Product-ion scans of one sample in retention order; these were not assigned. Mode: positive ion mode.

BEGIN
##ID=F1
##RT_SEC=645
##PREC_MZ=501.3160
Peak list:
135.079/510
212.041/344
281.264/300
282.938/311
288.931/333
299.043/544
319.134/999
336.359/488
338.339/344
371.261/466
379.156/755
379.800/522
397.175/333
467.304/444
END

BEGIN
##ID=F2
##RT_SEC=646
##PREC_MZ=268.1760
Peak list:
98.976/307
98.987/630
115.062/384
136.066/568
145.100/307
184.106/630
192.110/307
199.119/815
225.147/338
227.956/338
239.123/384
239.146/415
240.768/307
268.173/999
END

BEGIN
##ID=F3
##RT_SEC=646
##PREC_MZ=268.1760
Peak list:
69.070/509
73.032/509
81.075/745
98.978/600
102.952/745
135.122/490
184.113/527
195.160/563
198.135/567
210.126/781
225.162/581
238.164/999
241.173/581
268.174/805
END

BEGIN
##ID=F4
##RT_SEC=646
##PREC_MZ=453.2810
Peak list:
113.070/818
117.962/939
229.196/697
242.111/726
251.166/666
258.146/969
259.091/757
284.850/697
326.205/848
353.137/726
371.176/666
372.359/726
412.333/999
413.260/757
END

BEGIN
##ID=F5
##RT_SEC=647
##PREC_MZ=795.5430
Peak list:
222.951/43
312.967/58
400.352/43
424.139/65
539.399/82
641.407/45
651.616/61
665.300/45
699.281/74
752.405/108
755.074/58
762.005/97
778.552/84
795.544/999
END

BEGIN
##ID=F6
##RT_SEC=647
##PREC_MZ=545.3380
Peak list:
90.058/585
221.124/585
277.169/780
302.101/585
311.151/877
329.215/975
401.218/731
403.165/682
413.247/999
454.285/585
490.982/829
500.064/585
509.374/877
515.703/585
END

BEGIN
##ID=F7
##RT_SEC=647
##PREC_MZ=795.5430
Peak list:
162.075/61
176.090/44
311.797/51
340.152/80
350.378/51
385.178/46
516.321/109
602.223/81
659.557/44
662.798/142
664.746/70
697.278/77
779.397/67
795.554/999
END

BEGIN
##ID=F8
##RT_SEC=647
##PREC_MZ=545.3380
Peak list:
118.087/596
145.113/845
162.095/500
163.156/999
221.184/538
249.194/480
273.168/634
287.205/730
337.222/423
365.181/423
384.426/423
505.282/442
505.418/884
507.393/461
END

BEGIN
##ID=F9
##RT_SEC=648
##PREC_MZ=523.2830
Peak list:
155.970/43
219.065/70
232.100/61
239.827/47
255.139/126
270.159/999
271.164/262
323.031/53
360.359/56
386.717/57
409.307/45
428.227/47
441.143/56
442.146/57
END

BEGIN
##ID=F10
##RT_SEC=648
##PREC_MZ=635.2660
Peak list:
142.102/355
240.278/434
375.154/355
385.194/381
431.380/841
440.166/315
495.402/315
502.326/394
520.262/802
521.431/460
554.044/368
595.253/342
599.406/999
616.713/368
END

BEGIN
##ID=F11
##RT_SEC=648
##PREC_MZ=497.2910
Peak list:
123.124/67
133.080/67
135.043/65
142.161/65
145.104/67
160.092/78
225.164/65
281.158/78
334.350/999
375.131/75
377.287/67
385.305/67
443.841/83
461.349/75
END

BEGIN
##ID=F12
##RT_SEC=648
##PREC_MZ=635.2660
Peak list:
157.105/547
233.067/999
244.103/641
321.982/490
463.309/471
475.166/849
495.370/564
495.392/717
522.353/697
555.097/490
597.958/811
600.362/905
605.340/717
619.171/509
END

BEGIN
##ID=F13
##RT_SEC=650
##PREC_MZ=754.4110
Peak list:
276.139/22
372.179/14
391.164/15
453.259/17
465.230/13
489.377/14
560.274/22
597.284/21
598.788/14
620.323/13
682.930/14
719.341/18
731.948/18
754.419/999
END

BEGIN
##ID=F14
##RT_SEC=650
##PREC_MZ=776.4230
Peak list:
105.077/43
168.112/19
353.167/25
434.281/40
511.346/19
517.678/33
539.903/22
604.554/23
653.437/20
716.219/19
736.391/17
758.587/22
759.575/18
776.429/999
END

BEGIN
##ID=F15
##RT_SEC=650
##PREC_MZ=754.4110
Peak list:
281.049/41
281.073/66
371.235/9
496.247/10
588.852/13
601.328/10
613.480/10
639.279/9
673.997/10
701.505/16
713.373/10
715.210/13
725.602/9
754.417/999
END

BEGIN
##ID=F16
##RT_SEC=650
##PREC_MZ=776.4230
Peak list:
292.341/15
384.906/13
385.183/12
443.233/15
455.297/15
487.770/46
543.273/15
591.381/19
695.614/15
696.189/17
702.424/13
715.391/24
736.625/15
776.434/999
END

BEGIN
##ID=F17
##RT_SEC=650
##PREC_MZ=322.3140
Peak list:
107.083/68
121.105/141
169.989/81
173.086/68
188.111/95
189.165/106
194.957/73
240.265/999
240.279/610
241.274/180
267.218/84
279.109/68
305.193/117
306.259/65
END

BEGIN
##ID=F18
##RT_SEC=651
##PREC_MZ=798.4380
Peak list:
133.084/38
233.759/38
298.142/38
369.113/70
417.140/57
466.288/66
476.805/77
510.790/41
571.740/43
643.874/60
667.446/57
728.693/36
754.934/40
798.439/999
END

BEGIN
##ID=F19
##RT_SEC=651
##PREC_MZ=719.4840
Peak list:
286.185/48
322.830/46
375.269/90
378.049/69
380.203/44
397.691/51
434.176/62
566.101/42
597.273/42
608.300/49
673.373/51
680.503/65
696.366/185
719.484/999
END

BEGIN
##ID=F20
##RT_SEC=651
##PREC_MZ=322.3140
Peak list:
135.117/129
138.008/58
159.149/52
163.149/47
218.987/60
238.086/50
240.268/999
240.280/213
241.263/52
241.276/164
263.158/54
281.057/126
282.230/76
294.214/65
END

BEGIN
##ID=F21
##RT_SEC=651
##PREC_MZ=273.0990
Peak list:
137.961/240
149.101/328
150.076/157
187.153/162
215.084/299
216.089/167
230.111/730
231.110/372
245.103/211
246.146/220
258.110/727
258.122/279
259.130/217
259.142/999
END

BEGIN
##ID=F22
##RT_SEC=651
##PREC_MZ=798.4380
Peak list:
199.119/64
281.057/76
381.183/114
478.258/86
539.588/64
654.618/66
657.341/71
722.541/61
736.086/130
737.429/61
745.439/64
764.498/86
781.356/69
798.431/999
END

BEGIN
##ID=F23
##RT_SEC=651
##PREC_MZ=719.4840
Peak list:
267.178/49
273.068/61
335.079/49
385.180/73
498.406/53
577.522/65
579.481/51
579.511/57
585.387/59
588.362/49
592.378/57
679.413/59
703.294/49
719.490/999
END

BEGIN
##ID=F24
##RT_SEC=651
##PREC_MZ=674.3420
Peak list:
85.108/33
102.072/37
104.055/37
157.089/57
317.233/41
414.323/36
431.102/36
493.173/34
596.699/41
640.427/36
644.389/196
644.863/119
652.340/83
674.349/999
END

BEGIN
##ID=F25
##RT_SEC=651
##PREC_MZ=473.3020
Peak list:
99.118/548
140.066/419
310.340/338
315.159/629
318.216/403
391.207/451
409.340/774
413.285/355
414.416/387
416.779/468
423.198/629
433.283/790
433.325/355
446.275/999
END

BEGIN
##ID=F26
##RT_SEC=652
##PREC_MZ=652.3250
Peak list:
105.077/189
155.111/66
177.117/66
188.112/111
269.157/81
348.091/61
376.238/75
470.172/81
510.077/147
511.394/247
512.404/108
594.903/94
622.835/109
652.331/999
END

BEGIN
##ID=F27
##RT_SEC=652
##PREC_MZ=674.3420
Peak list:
164.015/364
359.226/397
401.158/371
456.169/664
473.178/311
510.396/354
539.355/547
575.219/793
581.358/707
587.427/354
631.329/354
645.880/471
652.321/482
652.860/999
END

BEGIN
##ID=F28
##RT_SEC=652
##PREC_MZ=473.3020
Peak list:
87.052/554
126.062/445
131.072/576
135.081/272
204.092/315
305.059/434
310.341/706
343.221/293
360.163/261
371.170/308
432.172/315
433.238/999
456.412/293
473.297/958
END

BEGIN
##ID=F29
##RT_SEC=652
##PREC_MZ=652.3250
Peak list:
196.147/255
287.173/156
374.185/129
502.257/129
511.390/132
511.405/321
511.425/194
512.399/265
555.300/270
567.122/153
622.838/171
630.335/141
635.348/143
652.328/999
END

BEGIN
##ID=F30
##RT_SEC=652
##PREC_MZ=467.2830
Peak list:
133.091/21
385.179/999
386.186/178
END

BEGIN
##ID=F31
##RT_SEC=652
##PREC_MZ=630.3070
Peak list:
86.094/274
95.086/265
105.071/610
251.907/371
327.656/265
364.874/398
404.189/327
413.267/327
466.452/274
524.275/327
551.312/486
600.330/858
600.826/318
608.806/999
END

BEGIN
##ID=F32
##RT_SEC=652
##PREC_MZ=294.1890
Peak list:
105.077/999
113.032/187
134.077/220
150.132/173
161.056/180
165.032/293
211.031/180
213.207/293
222.127/180
250.161/267
251.178/207
264.176/194
265.177/526
294.188/959
END

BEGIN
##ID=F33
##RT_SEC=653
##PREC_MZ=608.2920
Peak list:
165.094/484
189.089/453
211.155/421
372.694/609
383.205/905
386.786/437
424.208/515
492.745/406
499.232/999
523.288/609
563.063/437
564.288/531
586.824/546
591.523/640
END

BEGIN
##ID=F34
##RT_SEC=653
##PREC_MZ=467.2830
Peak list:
385.180/999
386.185/164
END

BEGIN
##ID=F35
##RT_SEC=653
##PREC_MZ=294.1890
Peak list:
98.066/364
105.068/999
109.104/309
113.084/390
126.096/331
139.047/331
165.043/619
169.103/353
170.103/431
212.200/320
222.113/342
251.077/387
264.177/619
294.191/602
END

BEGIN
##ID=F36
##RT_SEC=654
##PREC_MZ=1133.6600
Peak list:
619.307/492
681.713/999
792.508/377
911.450/426
969.356/819
977.948/295
1009.958/377
1011.984/295
1052.970/295
1061.561/295
1088.830/295
1093.439/295
1117.158/360
1132.146/393
END

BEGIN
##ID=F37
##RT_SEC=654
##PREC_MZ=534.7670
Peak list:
251.069/99
253.120/90
352.353/313
352.365/999
352.385/394
353.367/131
398.231/90
407.294/87
411.834/197
464.357/99
475.778/128
482.281/347
489.211/90
495.221/102
END

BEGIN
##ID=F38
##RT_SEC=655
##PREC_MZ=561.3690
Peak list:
103.041/171
105.067/111
105.072/436
119.095/98
193.129/91
196.107/84
296.888/80
320.213/87
367.166/87
387.181/203
418.250/87
479.028/80
479.968/95
561.361/999
END

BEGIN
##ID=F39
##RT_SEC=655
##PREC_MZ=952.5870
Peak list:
117.102/105
221.136/46
309.195/95
330.197/84
477.284/87
478.279/41
727.434/42
831.484/94
831.510/71
853.065/40
894.023/53
935.540/49
936.562/222
952.592/999
END

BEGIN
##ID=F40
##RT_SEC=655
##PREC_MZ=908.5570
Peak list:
89.059/194
133.085/167
177.113/278
193.123/119
235.149/124
253.162/121
311.165/121
397.246/165
477.286/135
684.413/151
788.482/119
891.524/453
892.530/216
908.550/999
END

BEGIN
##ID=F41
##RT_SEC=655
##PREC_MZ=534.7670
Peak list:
143.109/289
161.046/308
214.113/592
281.056/261
289.132/364
352.359/448
352.375/999
388.187/317
399.073/317
482.755/345
494.304/364
495.163/476
495.299/317
518.310/812
END

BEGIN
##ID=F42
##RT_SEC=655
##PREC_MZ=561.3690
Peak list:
105.070/999
137.055/518
174.101/555
266.167/444
307.229/463
324.242/592
398.131/463
398.356/481
398.381/814
445.359/888
474.202/444
479.204/481
503.357/444
521.341/759
END

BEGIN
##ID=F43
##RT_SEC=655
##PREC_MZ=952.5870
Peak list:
131.092/121
133.087/253
175.102/89
177.111/70
221.144/80
253.156/89
645.885/101
709.879/89
787.467/92
831.489/152
891.578/82
935.555/530
936.535/94
952.594/999
END

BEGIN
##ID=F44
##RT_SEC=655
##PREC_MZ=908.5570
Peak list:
133.085/129
133.092/91
221.138/87
221.150/88
309.200/94
329.196/68
353.226/94
692.294/74
698.273/73
787.460/261
787.502/119
891.529/161
892.524/247
908.553/999
END

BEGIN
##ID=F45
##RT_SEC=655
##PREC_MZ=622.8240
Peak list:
131.076/489
140.080/836
158.964/510
223.135/551
233.174/999
251.157/673
329.082/530
373.211/551
412.409/551
483.380/775
530.768/530
555.302/734
595.325/530
605.471/591
END

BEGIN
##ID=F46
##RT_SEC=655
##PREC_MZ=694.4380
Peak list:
80.951/134
104.109/75
184.077/999
431.029/82
444.427/163
454.218/111
612.476/95
615.322/91
649.183/75
659.438/91
663.153/75
676.583/88
677.487/75
678.434/108
END

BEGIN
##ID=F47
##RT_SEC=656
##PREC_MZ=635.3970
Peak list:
191.127/479
243.151/799
283.137/579
369.208/819
380.240/999
491.713/739
493.481/599
511.074/539
525.324/559
551.304/739
569.224/699
575.396/599
590.316/659
595.124/500
END

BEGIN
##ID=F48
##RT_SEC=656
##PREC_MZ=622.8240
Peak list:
89.064/848
203.058/471
309.158/716
335.020/490
432.375/811
444.347/452
496.240/509
539.257/641
542.285/471
581.316/471
582.247/999
601.338/754
611.048/961
614.228/471
END

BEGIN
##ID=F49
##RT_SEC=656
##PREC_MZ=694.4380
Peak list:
120.090/61
184.078/92
241.137/124
309.046/51
462.753/63
513.273/39
535.053/69
564.910/71
572.070/46
609.065/42
618.265/56
666.455/43
692.893/55
694.443/999
END

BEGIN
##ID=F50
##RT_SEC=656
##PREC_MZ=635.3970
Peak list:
151.150/567
270.180/358
300.149/417
308.673/373
333.286/507
342.865/328
355.198/358
508.252/373
576.130/373
577.618/447
578.201/343
593.539/507
595.334/626
608.744/999
END

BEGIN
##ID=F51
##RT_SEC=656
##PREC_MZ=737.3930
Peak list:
117.096/517
152.115/642
208.926/553
227.064/999
260.160/446
295.115/517
385.163/660
438.262/696
511.150/749
556.809/999
609.525/482
661.418/571
672.278/517
723.270/642
END

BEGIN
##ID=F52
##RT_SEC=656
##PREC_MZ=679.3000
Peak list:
178.122/983
219.170/322
230.996/967
435.181/645
463.471/628
493.129/483
510.779/338
525.402/354
538.274/371
544.342/999
583.416/419
585.424/467
593.831/338
598.965/371
END

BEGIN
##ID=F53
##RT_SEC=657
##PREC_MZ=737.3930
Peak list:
192.085/764
270.133/734
327.092/999
385.180/764
433.195/881
447.197/675
480.192/764
529.230/705
530.049/675
554.863/705
597.399/793
678.352/793
685.490/705
695.081/822
END

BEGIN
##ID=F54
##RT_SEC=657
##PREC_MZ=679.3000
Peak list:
151.076/565
159.138/456
256.175/456
301.184/999
374.809/521
413.243/934
424.212/652
460.320/999
485.099/456
550.333/521
555.147/955
593.235/717
600.394/521
645.266/586
END

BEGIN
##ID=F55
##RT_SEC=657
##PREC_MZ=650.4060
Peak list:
90.064/40
278.110/33
306.166/31
322.178/32
393.111/45
397.062/34
398.466/31
436.380/33
488.225/41
603.403/33
606.396/33
616.385/37
632.313/48
650.409/999
END

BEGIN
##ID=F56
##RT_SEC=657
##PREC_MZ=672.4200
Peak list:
227.242/31
235.023/31
334.204/25
358.971/24
373.223/21
385.191/41
405.086/25
460.921/24
508.446/24
510.426/21
612.554/36
627.343/27
654.466/24
672.429/999
END

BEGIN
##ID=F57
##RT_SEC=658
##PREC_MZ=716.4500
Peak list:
59.049/348
351.989/811
377.297/522
383.235/623
384.200/710
415.184/449
546.383/406
552.478/999
575.482/362
576.011/493
599.661/391
629.866/594
644.848/956
657.345/580
END

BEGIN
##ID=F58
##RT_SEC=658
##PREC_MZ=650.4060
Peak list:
93.068/333
233.177/594
267.030/348
297.106/376
331.263/391
391.907/478
433.951/550
434.973/420
547.296/666
578.354/999
607.367/594
621.388/738
624.008/348
641.009/767
END

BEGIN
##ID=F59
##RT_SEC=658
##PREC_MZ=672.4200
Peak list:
157.015/474
277.214/474
316.970/407
329.176/423
335.255/999
367.201/372
377.194/390
502.357/440
588.382/457
591.948/407
598.366/491
598.420/423
615.746/423
616.317/423
END

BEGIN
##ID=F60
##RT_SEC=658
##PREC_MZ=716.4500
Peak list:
193.086/25
193.140/45
209.075/32
251.021/30
269.162/27
328.172/30
435.218/26
503.310/26
633.863/28
634.941/27
638.094/32
655.449/30
673.405/30
716.459/999
END

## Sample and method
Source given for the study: cover crops
Preparation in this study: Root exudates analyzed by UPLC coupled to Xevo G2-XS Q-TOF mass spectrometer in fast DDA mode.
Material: root exudate
Title: CoverCrop RootExudates LCMS/MS DDA
Keywords: cover crops
MassIVE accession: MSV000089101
